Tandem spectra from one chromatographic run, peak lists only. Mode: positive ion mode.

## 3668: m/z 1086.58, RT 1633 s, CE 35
(381.43; 5)
(403.35; 7)
(409.47; 6)
(421.49; 37)
(422.38; 8)
(439.27; 51)
(440.32; 8)
(457.32; 6)
(565.37; 14)
(579.41; 18)
(582.92; 34)
(584.02; 12)
(597.36; 44)
(598.55; 8)
(601.03; 6)
(615.41; 13)
(633.31; 6)
(723.06; 7)
(741.09; 62)
(742.12; 15)
(747.19; 9)
(758.86; 30)
(759.71; 12)
(776.78; 8)
(938.63; 13)
(939.23; 100)
(940.31; 16)
(969.86; 10)

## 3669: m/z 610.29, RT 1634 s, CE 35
(195.11; 17)
(236.27; 9)
(365.25; 13)
(366.39; 6)
(368.21; 14)
(395.28; 4)
(396.52; 12)
(397.31; 97)
(398.31; 24)
(399.45; 4)
(436.19; 12)
(448.29; 100)
(449.29; 24)
(577.35; 23)
(578.36; 9)
(592.29; 4)

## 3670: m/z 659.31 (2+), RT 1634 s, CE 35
(231.08; 32)
(284.08; 16)
(359.32; 21)
(376.48; 17)
(408.15; 24)
(444.08; 18)
(444.96; 32)
(462.18; 67)
(535.04; 71)
(547.11; 100)
(549.86; 16)
(560.28; 22)
(561.87; 19)
(567.07; 17)
(568.02; 18)
(578.26; 16)
(581.51; 21)
(584.48; 17)
(585.20; 20)
(586.10; 43)
(627.86; 24)
(641.45; 50)
(685.07; 24)
(747.17; 54)
(762.06; 25)
(858.07; 17)
(923.02; 58)
(1172.06; 18)

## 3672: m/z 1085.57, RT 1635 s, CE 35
(391.52; 5)
(403.47; 13)
(409.43; 7)
(421.39; 37)
(438.77; 6)
(439.42; 68)
(457.25; 5)
(485.73; 5)
(565.38; 8)
(567.45; 4)
(579.37; 15)
(582.95; 25)
(597.31; 44)
(601.13; 9)
(603.07; 7)
(723.44; 7)
(725.94; 7)
(729.22; 7)
(741.21; 52)
(747.16; 10)
(758.71; 32)
(787.52; 4)
(811.10; 6)
(923.02; 6)
(939.20; 100)
(970.29; 10)

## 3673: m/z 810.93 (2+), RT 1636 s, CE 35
(308.31; 5)
(439.30; 4)
(665.85; 15)
(666.56; 17)
(680.08; 98)
(681.11; 22)
(722.66; 26)
(723.58; 5)
(727.60; 9)
(736.36; 94)
(737.08; 100)
(738.01; 5)
(788.19; 26)
(789.03; 7)
(792.83; 6)
(793.54; 17)
(794.52; 4)
(994.38; 7)
(1065.53; 15)
(1066.53; 11)
(1164.59; 37)
(1165.65; 17)
(1166.64; 8)
(1221.68; 12)
(1222.61; 9)
(1223.61; 5)

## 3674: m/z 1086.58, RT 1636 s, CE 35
(421.37; 25)
(422.61; 4)
(439.31; 55)
(440.37; 8)
(457.24; 11)
(565.25; 19)
(579.42; 15)
(582.80; 16)
(583.43; 11)
(597.38; 46)
(598.43; 9)
(600.75; 6)
(601.57; 7)
(615.23; 14)
(723.07; 10)
(729.11; 4)
(741.10; 46)
(742.04; 8)
(746.78; 7)
(747.55; 9)
(758.78; 33)
(759.88; 8)
(776.97; 9)
(939.10; 100)
(940.19; 28)

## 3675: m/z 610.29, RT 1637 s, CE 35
(195.13; 16)
(236.34; 6)
(365.29; 10)
(366.28; 5)
(368.29; 11)
(395.27; 4)
(397.26; 100)
(398.38; 25)
(436.15; 16)
(448.25; 92)
(449.29; 23)
(577.31; 22)
(578.37; 10)
(591.40; 4)

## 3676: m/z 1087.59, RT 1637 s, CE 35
(421.47; 20)
(422.37; 8)
(439.40; 41)
(440.35; 27)
(457.30; 10)
(565.23; 7)
(566.23; 16)
(583.12; 40)
(584.17; 27)
(597.22; 41)
(598.21; 24)
(599.46; 6)
(600.70; 8)
(601.70; 14)
(615.08; 10)
(616.19; 6)
(723.16; 8)
(724.12; 8)
(741.25; 63)
(742.24; 31)
(758.29; 8)
(759.07; 33)
(760.09; 13)
(760.95; 8)
(777.01; 11)
(778.15; 10)
(939.10; 100)
(940.13; 58)

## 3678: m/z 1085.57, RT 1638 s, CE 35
(365.35; 7)
(393.34; 5)
(403.36; 9)
(409.16; 9)
(421.41; 27)
(439.46; 40)
(457.13; 7)
(475.14; 5)
(547.36; 5)
(565.24; 21)
(579.41; 20)
(583.13; 35)
(597.36; 35)
(601.29; 16)
(614.94; 5)
(632.40; 4)
(723.01; 15)
(741.08; 45)
(746.65; 5)
(747.39; 4)
(758.57; 8)
(759.19; 20)
(777.17; 7)
(921.30; 5)
(922.93; 9)
(938.48; 11)
(939.24; 100)
(969.78; 9)

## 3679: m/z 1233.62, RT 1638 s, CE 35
(363.38; 7)
(379.51; 10)
(387.33; 13)
(403.44; 7)
(421.38; 47)
(439.34; 100)
(440.08; 8)
(441.12; 7)
(457.41; 42)
(474.89; 8)
(553.82; 8)
(579.43; 15)
(581.38; 10)
(597.29; 46)
(615.33; 76)
(626.40; 9)
(632.11; 17)
(633.22; 29)
(634.12; 7)
(709.36; 8)
(795.23; 20)
(813.20; 10)
(895.13; 11)
(1017.07; 7)
(1035.25; 8)
(1052.41; 9)
(1086.58; 17)
(1215.65; 13)

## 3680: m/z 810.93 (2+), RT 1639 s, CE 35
(456.26; 4)
(666.11; 27)
(667.04; 6)
(679.83; 53)
(680.57; 38)
(722.64; 19)
(727.66; 7)
(728.60; 6)
(736.38; 100)
(737.13; 82)
(738.03; 4)
(788.17; 19)
(789.12; 7)
(793.27; 10)
(794.25; 4)
(994.55; 6)
(1065.59; 12)
(1066.66; 7)
(1164.62; 25)
(1165.65; 14)
(1166.69; 5)
(1221.56; 11)
(1222.65; 8)

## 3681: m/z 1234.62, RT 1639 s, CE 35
(381.34; 9)
(403.55; 12)
(421.34; 59)
(422.19; 9)
(439.36; 72)
(440.45; 15)
(457.30; 65)
(458.41; 12)
(553.47; 7)
(571.21; 9)
(578.84; 9)
(579.46; 28)
(597.26; 28)
(598.22; 23)
(615.35; 100)
(616.40; 29)
(633.03; 49)
(711.35; 12)
(726.90; 11)
(729.05; 7)
(813.21; 96)
(814.10; 23)
(841.50; 10)
(858.79; 7)
(877.03; 12)
(895.03; 30)
(1052.55; 14)
(1152.28; 17)

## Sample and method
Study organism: Glycine max
Acquired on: LTQ-FT (Thermo Fisher Scientific)
Run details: cultivar: Tanbakuro; organism: Glycine max; tissue: green seed
Project: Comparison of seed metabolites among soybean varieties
